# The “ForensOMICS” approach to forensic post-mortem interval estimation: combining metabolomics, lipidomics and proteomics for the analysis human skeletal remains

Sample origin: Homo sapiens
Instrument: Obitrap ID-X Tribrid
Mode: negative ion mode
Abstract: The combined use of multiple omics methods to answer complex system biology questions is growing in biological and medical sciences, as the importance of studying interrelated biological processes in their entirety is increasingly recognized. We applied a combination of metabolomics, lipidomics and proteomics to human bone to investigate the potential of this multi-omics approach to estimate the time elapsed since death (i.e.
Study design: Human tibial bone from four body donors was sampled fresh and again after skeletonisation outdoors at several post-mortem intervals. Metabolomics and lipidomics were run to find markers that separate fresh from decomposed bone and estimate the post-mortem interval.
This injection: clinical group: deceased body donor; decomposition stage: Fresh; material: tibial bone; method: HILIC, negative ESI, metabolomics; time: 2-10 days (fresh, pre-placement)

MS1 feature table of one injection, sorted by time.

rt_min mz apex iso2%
6.38 946.667 4.7e4 -
6.38 1178.244 3.8e4 -
6.39 761.555 1.3e5 -
6.39 696.503 9.2e4 -
6.39 669.485 6.2e4 -
6.39 793.578 4.9e4 -
6.39 1049.746 4.0e4 -
6.40 849.606 2.1e5 -
6.41 1027.702 1.0e5 -
6.42 660.399 1.0e5 -
6.42 596.487 5.8e4 -
6.43 797.612 1.1e5 -
6.43 754.551 9.5e4 -
6.43 824.593 8.5e4 -
6.43 873.509 6.7e4 -
6.43 889.494 3.8e4 -
6.44 753.375 1.7e5 -
6.44 741.819 1.7e5 -
6.44 945.507 1.5e5 -
6.44 1173.756 9.7e4 -
6.44 754.390 7.7e4 -
6.44 773.554 7.1e4 -
6.44 747.825 6.5e4 -
6.44 704.581 4.3e4 -
6.44 625.259 4.0e4 -
6.44 889.676 3.8e4 -
6.45 787.571 1.3e5 -
6.45 867.515 6.7e4 -
6.45 1041.739 6.4e4 -
6.45 607.492 6.4e4 -
6.45 1037.747 5.3e4 -
6.45 784.599 4.8e4 -
6.45 871.614 3.9e4 -
6.46 807.521 6.4e4 -
6.46 861.542 6.2e4 -
6.46 786.574 4.2e4 -
6.46 1028.707 7.6e4 -
6.46 832.538 7.2e4 -
6.46 747.796 4.1e4 -
6.46 1039.724 3.9e4 -
6.46 895.493 3.7e4 -
6.47 1029.718 1.4e5 -
6.47 863.622 1.0e5 -
6.47 831.524 6.3e4 -
6.47 841.618 5.6e4 -
6.48 764.553 1.6e5 -
6.48 837.606 1.3e5 -
6.48 865.637 1.1e5 -
6.48 1047.729 8.5e4 -
6.48 861.605 7.8e4 -
6.48 600.374 7.6e4 -
6.48 618.351 5.6e4 -
6.48 846.614 4.3e4 -
6.48 690.390 4.3e4 -
6.48 535.384 4.3e4 -
6.48 685.522 4.2e4 -
6.49 805.522 1.9e5 -
6.49 1175.771 1.4e5 26
6.49 860.630 1.2e5 -
6.49 773.486 1.2e5 -
6.49 783.595 9.2e4 -
6.49 934.666 9.0e4 -
6.49 1019.511 7.2e4 -
6.49 723.539 6.1e4 -
6.49 644.380 6.1e4 -
6.49 747.300 4.7e4 -
6.49 477.342 4.0e4 -
6.49 887.661 3.9e4 -
6.49 661.400 3.7e4 -
6.50 951.524 1.9e5 -
6.50 1079.837 5.4e4 -
6.51 821.574 7.3e4 -
6.52 1013.494 5.8e4 -
6.53 859.627 1.9e5 -
6.53 933.663 1.2e5 -
6.53 844.529 9.9e4 -
6.53 748.504 6.5e4 -
6.53 890.640 4.5e4 -
6.53 721.523 4.0e4 -
6.53 687.430 3.7e4 -
6.54 633.508 1.2e5 -
6.54 885.604 1.1e5 -
6.54 760.555 8.9e4 -
6.54 877.598 8.4e4 -
6.54 659.511 8.1e4 -
6.54 753.512 6.6e4 -
6.55 727.534 6.2e4 -
6.55 857.613 3.6e4 -
6.55 781.610 3.6e4 -
6.56 847.589 8.0e4 -
6.56 1067.715 4.7e4 -
6.56 845.532 4.6e4 -
6.57 725.519 1.0e5 -
6.57 1016.724 7.1e4 -
6.57 697.408 5.0e4 -
6.58 972.702 1.1e5 -
6.58 671.500 6.5e4 -
6.58 1046.717 5.2e4 -
6.58 1038.752 4.8e4 -
6.58 545.492 4.6e4 -
6.58 899.628 4.4e4 -
6.58 852.577 4.0e4 -
6.58 1149.889 4.0e4 -
6.58 909.553 3.6e4 -
6.59 841.566 1.3e5 -
6.59 903.615 1.1e5 -
6.59 737.556 1.0e5 -
6.59 767.565 6.2e4 -
6.59 791.566 4.4e4 -
6.59 838.641 4.2e4 -
6.59 713.555 4.0e4 -
6.61 451.377 9.1e4 -
6.61 724.607 5.7e4 -
6.61 911.620 5.5e4 -
6.62 864.655 2.2e5 -
6.62 772.375 7.4e4 -
6.62 806.583 6.6e4 -
6.62 1042.742 4.6e4 -
6.62 833.646 4.5e4 -
6.62 932.643 3.9e4 -
6.63 754.552 1.2e5 -
6.63 1051.720 7.8e4 -
6.63 640.441 4.2e4 -
6.64 751.534 7.7e4 -
6.64 730.328 4.0e4 -
6.65 805.578 1.2e5 -
6.65 775.531 9.3e4 -
6.65 417.285 3.7e4 -
6.66 869.629 3.7e4 -
6.67 709.551 1.9e5 -
6.67 890.673 1.5e5 -
6.67 1011.759 1.3e5 -
6.67 865.637 7.2e4 -
6.67 831.596 4.8e4 -
6.67 773.376 4.4e4 -
6.67 849.567 4.3e4 -
6.67 1066.705 4.0e4 -
6.67 929.630 3.9e4 -
6.68 773.516 8.6e4 -
6.68 1077.739 7.5e4 -
6.68 889.675 7.1e4 -
6.68 793.581 6.7e4 -
6.68 696.504 6.2e4 -
6.68 1093.737 5.2e4 -
6.68 779.529 5.2e4 -
6.69 750.559 5.2e4 -
6.69 669.485 4.1e4 -
6.70 796.628 6.3e4 -
6.70 875.582 5.3e4 -
6.70 1052.724 4.3e4 -
6.70 1126.895 4.3e4 -
6.71 811.624 8.5e4 -
6.71 466.301 4.8e4 -
6.71 769.538 4.5e4 -
6.71 1034.756 4.5e4 -
6.71 880.615 3.9e4 -
6.71 768.605 1.2e5 -
6.71 924.682 4.4e4 -
6.72 780.568 1.3e5 -
6.72 538.482 5.0e4 -
6.72 1065.702 4.9e4 -
6.72 1036.732 4.9e4 -
6.72 1006.519 4.3e4 -
6.73 938.532 1.2e5 -
6.73 792.530 7.4e4 -
6.73 854.522 4.6e4 -
6.73 904.657 4.3e4 -
6.73 1000.501 4.1e4 -
6.73 776.578 4.1e4 -
6.73 1060.732 4.0e4 -
6.74 801.547 1.2e5 -
6.74 593.440 5.4e4 -
6.74 932.515 4.5e4 -
6.74 1040.722 4.5e4 -
6.74 1055.741 4.4e4 -
6.74 874.648 4.1e4 -
6.74 421.279 4.0e4 -
6.75 779.565 2.1e5 -
6.75 959.679 1.5e5 -
6.75 1061.744 1.1e5 -
6.75 858.644 8.0e4 -
6.75 916.693 6.7e4 -
6.75 864.623 6.1e4 -
6.75 1017.679 5.2e4 -
6.75 1125.891 5.0e4 -
6.75 598.503 4.9e4 -
6.75 959.725 3.7e4 -
6.76 593.488 1.9e5 -
6.76 508.471 5.5e4 -
6.76 698.583 4.7e4 -
6.76 1034.713 3.9e4 -
6.76 774.520 3.8e4 -
6.77 869.534 4.1e4 -
6.77 783.564 3.9e4 -
6.78 708.613 1.3e5 -
6.78 1075.724 5.0e4 -
6.78 906.631 4.7e4 -
6.79 847.628 2.0e5 -
6.79 1062.748 7.5e4 -
6.81 915.690 1.2e5 -
